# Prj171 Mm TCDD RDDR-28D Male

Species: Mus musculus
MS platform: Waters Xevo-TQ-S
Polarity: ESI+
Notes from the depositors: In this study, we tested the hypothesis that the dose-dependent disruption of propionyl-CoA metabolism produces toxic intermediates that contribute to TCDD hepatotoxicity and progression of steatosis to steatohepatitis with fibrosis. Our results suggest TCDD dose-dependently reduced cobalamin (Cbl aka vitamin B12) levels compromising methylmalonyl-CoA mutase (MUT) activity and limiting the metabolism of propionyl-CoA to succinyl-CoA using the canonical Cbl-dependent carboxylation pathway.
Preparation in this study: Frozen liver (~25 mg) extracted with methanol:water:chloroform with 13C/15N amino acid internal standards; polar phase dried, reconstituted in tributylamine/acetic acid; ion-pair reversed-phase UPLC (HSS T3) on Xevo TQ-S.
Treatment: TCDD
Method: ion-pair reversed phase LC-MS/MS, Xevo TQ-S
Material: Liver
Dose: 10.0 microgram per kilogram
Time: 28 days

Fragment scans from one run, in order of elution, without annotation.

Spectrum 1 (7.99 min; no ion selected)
dominant [> 60 %]: 150.100, 156.100 | minor [5–25 %]: 194.000, 208.000

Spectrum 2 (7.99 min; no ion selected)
dominant [> 60 %]: 150.100, 156.100 | minor [5–25 %]: 194.000, 208.000

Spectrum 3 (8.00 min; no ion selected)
dominant [> 60 %]: 150.100, 156.100 | minor [5–25 %]: 208.000 | trace [≤ 5 %]: 194.000

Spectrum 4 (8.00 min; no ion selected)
dominant [> 60 %]: 150.100, 156.100 | minor [5–25 %]: 194.000, 208.000

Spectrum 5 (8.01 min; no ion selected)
dominant [> 60 %]: 150.100, 156.100 | minor [5–25 %]: 194.000, 208.000

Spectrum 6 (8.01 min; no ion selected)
dominant [> 60 %]: 150.100, 156.100 | minor [5–25 %]: 194.000, 208.000

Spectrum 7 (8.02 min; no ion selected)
dominant [> 60 %]: 150.100, 156.100 | minor [5–25 %]: 194.000, 208.000

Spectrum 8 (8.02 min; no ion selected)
dominant [> 60 %]: 150.100, 156.100 | minor [5–25 %]: 194.000, 208.000

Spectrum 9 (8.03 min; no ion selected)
dominant [> 60 %]: 150.100, 156.100 | minor [5–25 %]: 194.000, 208.000

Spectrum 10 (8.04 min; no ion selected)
dominant [> 60 %]: 150.100, 156.100 | minor [5–25 %]: 194.000, 208.000

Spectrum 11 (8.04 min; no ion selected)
dominant [> 60 %]: 150.100 | major [25–60 %]: 156.100 | minor [5–25 %]: 194.000, 208.000

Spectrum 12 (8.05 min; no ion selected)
dominant [> 60 %]: 150.100, 156.100 | minor [5–25 %]: 194.000 | trace [≤ 5 %]: 208.000
